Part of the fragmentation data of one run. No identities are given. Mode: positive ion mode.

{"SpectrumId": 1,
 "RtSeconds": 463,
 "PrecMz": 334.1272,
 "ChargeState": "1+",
 "productMz": [294.1151, 314.1214, 334.1277],
 "height": [999, 728, 351]}

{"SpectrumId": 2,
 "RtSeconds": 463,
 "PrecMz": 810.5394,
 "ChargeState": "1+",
 "productMz": [184.0735, 86.0970],
 "height": [999, 82]}

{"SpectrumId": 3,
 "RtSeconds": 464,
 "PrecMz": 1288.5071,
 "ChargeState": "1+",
 "productMz": [135.0807, 295.1332, 1227.4922, 251.1433, 255.1017, 549.2272, 211.1122, 345.1855, 107.0496, 509.1955, 879.3546, 625.2560, 1093.4120, 1133.4406, 161.0598, 461.2503, 839.3218],
 "height": [999, 716, 546, 511, 436, 166, 129, 123, 101, 88, 66, 60, 50, 49, 49, 48, 43]}

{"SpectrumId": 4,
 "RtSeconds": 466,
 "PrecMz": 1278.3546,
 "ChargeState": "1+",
 "productMz": [299.0622, 239.0953, 225.0432, 359.0289, 355.0706, 167.0556, 221.0844, 149.0453, 285.0095, 300.0630, 360.0310, 356.0717, 301.0593, 357.0662, 361.0287, 240.0956, 91.0580, 415.0398, 429.0912, 344.9790, 281.0513, 709.8495, 226.0441, 241.0925, 286.0106, 341.0175, 416.0382, 417.0363],
 "height": [999, 953, 656, 599, 595, 547, 324, 321, 292, 285, 243, 215, 199, 195, 181, 181, 173, 163, 142, 135, 114, 111, 103, 93, 87, 77, 76, 67]}

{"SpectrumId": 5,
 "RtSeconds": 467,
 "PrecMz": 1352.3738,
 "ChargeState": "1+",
 "productMz": [299.0620, 239.0952, 225.0434, 359.0285, 167.0555, 355.0702, 285.0100, 221.0847, 149.0450, 300.0621, 356.0706, 240.0960, 361.0261, 360.0289, 344.9762, 301.0591, 281.0524, 226.0440, 429.0874, 415.0352, 357.0684, 286.0103, 241.0930, 418.9951, 222.0859, 430.0883, 416.0385, 287.0068],
 "height": [999, 953, 649, 629, 576, 562, 353, 318, 307, 285, 248, 203, 180, 178, 175, 175, 146, 145, 138, 131, 130, 101, 97, 92, 73, 73, 71, 71]}

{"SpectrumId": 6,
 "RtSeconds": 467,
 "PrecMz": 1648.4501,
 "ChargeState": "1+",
 "productMz": [239.0953, 299.0623, 225.0432, 359.0289, 167.0559, 355.0703, 221.0847, 149.0451, 285.0101, 360.0285, 300.0630, 356.0721, 415.0385, 240.0952, 344.9770, 429.0876, 226.0438, 301.6854, 281.0515, 361.0258, 227.0217, 357.0680, 418.9948, 341.0197, 286.0092, 301.0580, 241.0929, 168.0561],
 "height": [999, 984, 745, 589, 565, 537, 308, 288, 260, 219, 217, 198, 162, 157, 145, 140, 118, 107, 107, 101, 97, 89, 80, 80, 70, 70, 67, 59]}

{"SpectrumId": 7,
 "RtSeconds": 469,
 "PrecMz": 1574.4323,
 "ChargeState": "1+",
 "productMz": [299.0620, 239.0952, 225.0433, 359.0291, 167.0556, 355.0704, 221.0849, 300.0635, 285.0099, 149.0452, 360.0290, 240.0964, 301.0592, 356.0705, 429.0881, 344.9765, 281.0512, 226.0428, 357.0688, 415.0377, 418.9933, 361.0275, 227.0208, 222.0856, 168.0558, 419.9951, 286.0100, 146.9821],
 "height": [999, 906, 690, 627, 585, 486, 303, 292, 266, 259, 235, 205, 156, 148, 128, 121, 111, 100, 100, 97, 92, 84, 82, 72, 59, 56, 56, 50]}

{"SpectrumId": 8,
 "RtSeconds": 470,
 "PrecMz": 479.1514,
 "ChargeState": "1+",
 "productMz": [97.0112, 479.1525],
 "height": [999, 64]}

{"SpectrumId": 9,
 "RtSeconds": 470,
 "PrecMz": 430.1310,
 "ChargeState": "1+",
 "productMz": [97.0112, 430.1315],
 "height": [999, 67]}

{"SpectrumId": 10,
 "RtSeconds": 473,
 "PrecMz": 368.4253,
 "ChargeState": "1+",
 "productMz": [368.4257, 344.9767, 60.0816, 353.2132],
 "height": [999, 15, 9, 5]}

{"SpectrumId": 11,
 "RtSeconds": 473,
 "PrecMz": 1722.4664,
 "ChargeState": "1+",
 "productMz": [239.0952, 299.0621, 225.0430, 359.0293, 167.0559, 355.0705, 221.0849, 149.0454, 285.0100, 300.0618, 240.0963, 356.0715, 360.0302, 344.9761, 226.0443, 415.0400, 429.0890, 281.0521, 418.9956, 227.0221, 301.0604, 361.0281, 357.0681, 712.5889, 341.0192, 146.9821, 286.0114, 241.0932],
 "height": [999, 939, 722, 642, 508, 456, 316, 273, 269, 233, 168, 144, 138, 129, 128, 122, 116, 112, 101, 97, 91, 86, 76, 72, 65, 64, 64, 61]}

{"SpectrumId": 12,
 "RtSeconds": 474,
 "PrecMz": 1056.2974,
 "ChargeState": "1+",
 "productMz": [299.0618, 239.0952, 355.0703, 73.0476, 359.0292, 167.0559, 225.0433, 285.0097, 91.0581, 300.0632, 149.0450, 356.0703, 360.0287, 357.0681, 221.0847, 301.0598, 240.0960, 361.0258, 344.9766, 415.0390, 226.0444, 281.0521, 241.0922, 417.0351, 222.0863, 429.0888, 418.9947, 416.0347],
 "height": [999, 779, 751, 731, 569, 539, 506, 407, 405, 391, 379, 330, 293, 274, 270, 257, 233, 211, 186, 170, 133, 116, 107, 104, 92, 92, 88, 82]}

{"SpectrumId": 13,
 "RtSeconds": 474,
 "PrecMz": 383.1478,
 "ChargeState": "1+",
 "productMz": [383.1482, 343.1357, 363.1419, 81.0704],
 "height": [999, 279, 137, 12]}

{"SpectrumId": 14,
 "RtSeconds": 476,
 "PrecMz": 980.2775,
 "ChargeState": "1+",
 "productMz": [299.0620, 359.0290, 239.0952, 355.0703, 225.0430, 167.0556, 73.0475, 91.0580, 149.0450, 285.0104, 415.0374, 344.9767, 429.0890, 221.0847, 281.0518, 341.0211, 418.9940, 342.9980, 86.0975, 400.9873, 295.1031, 227.0233],
 "height": [999, 826, 572, 498, 430, 424, 409, 344, 261, 251, 241, 193, 173, 165, 153, 85, 60, 56, 50, 46, 44, 42]}

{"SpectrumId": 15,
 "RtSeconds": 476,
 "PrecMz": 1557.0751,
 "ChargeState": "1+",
 "productMz": [184.0737, 185.0773],
 "height": [999, 58]}

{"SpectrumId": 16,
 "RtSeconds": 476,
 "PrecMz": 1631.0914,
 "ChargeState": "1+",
 "productMz": [184.0737, 185.0773, 125.0003],
 "height": [999, 52, 43]}

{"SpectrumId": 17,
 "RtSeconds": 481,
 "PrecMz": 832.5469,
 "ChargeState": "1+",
 "productMz": [184.0736, 86.0970],
 "height": [999, 76]}

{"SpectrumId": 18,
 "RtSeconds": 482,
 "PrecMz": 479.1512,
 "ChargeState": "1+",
 "productMz": [97.0112, 479.1528],
 "height": [999, 80]}

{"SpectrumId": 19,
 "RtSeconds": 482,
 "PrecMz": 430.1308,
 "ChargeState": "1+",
 "productMz": [97.0112, 430.1313],
 "height": [999, 57]}

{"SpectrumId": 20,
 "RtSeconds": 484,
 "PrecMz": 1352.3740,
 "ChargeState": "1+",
 "productMz": [299.0623, 239.0952, 359.0286, 225.0434, 355.0699, 167.0558, 149.0451, 285.0099, 300.0636, 221.0851, 360.0294, 301.0597, 216.9285, 356.0700, 240.0962, 361.0295, 344.9764, 429.0937, 415.0382, 226.0439, 357.0690, 281.0536, 687.4255, 241.0930, 418.9962, 222.0863, 286.0110, 430.0890],
 "height": [999, 873, 614, 605, 539, 537, 338, 311, 260, 253, 215, 209, 209, 197, 178, 163, 126, 121, 112, 111, 107, 105, 91, 91, 86, 79, 76, 71]}

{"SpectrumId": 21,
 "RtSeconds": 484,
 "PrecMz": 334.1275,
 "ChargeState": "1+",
 "productMz": [294.1152, 314.1214, 334.1277],
 "height": [999, 724, 346]}

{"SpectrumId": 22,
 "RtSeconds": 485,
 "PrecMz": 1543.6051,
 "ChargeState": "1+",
 "productMz": [135.0807, 1482.5917, 295.1333, 251.1435, 255.1019, 296.1369, 107.0497, 549.2286, 211.1120, 252.1471, 136.0842, 216.5448, 256.1055, 345.1855, 550.2318, 509.1961, 1438.5883, 1348.5120, 184.0739, 625.2573, 1388.5316, 880.3540, 161.0603],
 "height": [999, 868, 704, 484, 394, 192, 141, 130, 121, 120, 112, 103, 96, 83, 75, 73, 56, 53, 51, 46, 45, 44, 43]}

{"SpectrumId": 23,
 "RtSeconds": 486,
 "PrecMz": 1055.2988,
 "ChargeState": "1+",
 "productMz": [299.0622, 239.0953, 355.0707, 73.0475, 359.0291, 167.0557, 225.0432, 300.0623, 91.0580, 356.0711, 285.0106, 360.0285, 149.0450, 221.0847, 240.0957, 415.0375, 344.9771, 416.0371, 286.0099, 281.0514, 226.0428, 429.0878, 418.9977, 430.0889, 227.0220, 400.9837, 168.0562, 419.9965],
 "height": [999, 737, 724, 534, 519, 473, 430, 397, 374, 353, 322, 260, 258, 210, 178, 147, 139, 114, 113, 100, 88, 86, 67, 61, 60, 59, 59, 59]}

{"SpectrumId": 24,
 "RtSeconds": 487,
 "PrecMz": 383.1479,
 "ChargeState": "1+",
 "productMz": [383.1483, 343.1357, 363.1421, 327.0785],
 "height": [999, 286, 134, 27]}

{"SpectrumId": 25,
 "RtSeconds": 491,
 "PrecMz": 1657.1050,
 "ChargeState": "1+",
 "productMz": [184.0736, 185.0771, 125.0003],
 "height": [999, 51, 44]}

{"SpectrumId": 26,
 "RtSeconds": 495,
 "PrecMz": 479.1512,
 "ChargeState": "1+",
 "productMz": [97.0112, 479.1530],
 "height": [999, 78]}

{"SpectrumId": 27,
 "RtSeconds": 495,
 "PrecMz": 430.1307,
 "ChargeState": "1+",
 "productMz": [97.0112, 430.1321, 165.0912],
 "height": [999, 53, 44]}

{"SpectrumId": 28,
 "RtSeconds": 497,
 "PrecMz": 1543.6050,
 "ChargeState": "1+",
 "productMz": [135.0807, 1482.5906, 295.1331, 251.1432, 255.1019, 296.1367, 549.2264, 107.0496, 211.1117, 252.1466, 345.1846, 136.0841, 256.1040, 550.2344, 509.1938, 1438.5920, 1348.5042, 1134.4492, 510.2015, 184.0735, 161.0599, 1388.5311, 625.2546, 1268.5256, 133.0650, 880.3512],
 "height": [999, 963, 811, 468, 425, 159, 154, 120, 115, 109, 105, 90, 86, 85, 70, 64, 61, 60, 57, 55, 50, 45, 44, 42, 42, 40]}

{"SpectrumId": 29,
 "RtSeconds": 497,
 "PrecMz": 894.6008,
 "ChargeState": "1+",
 "productMz": [184.0737, 86.0971],
 "height": [999, 84]}

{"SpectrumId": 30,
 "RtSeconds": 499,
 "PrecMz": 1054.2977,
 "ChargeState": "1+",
 "productMz": [299.0623, 355.0706, 239.0952, 359.0288, 73.0475, 225.0432, 167.0555, 149.0453, 285.0095, 221.0850, 91.0580, 415.0377, 429.0900, 344.9771, 281.0510, 341.0160, 418.9910, 400.9853, 373.0830, 295.1036, 355.0219, 702.3602, 324.9853],
 "height": [999, 859, 723, 677, 516, 462, 350, 309, 285, 280, 244, 214, 148, 145, 132, 88, 75, 53, 50, 45, 45, 44, 42]}

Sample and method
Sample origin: Danio rerio
MS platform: Thermo Q Exactive HF-X Orbitrap
Run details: time: 4 weeks; genotype: wild type; method: reversed phase C18, positive/negative switching, lipidomics; material: muscle; chromatography: Reversed phase; ACQUITY UPLC BEH C18 (100 x 2.1mm,1.7um)
Study: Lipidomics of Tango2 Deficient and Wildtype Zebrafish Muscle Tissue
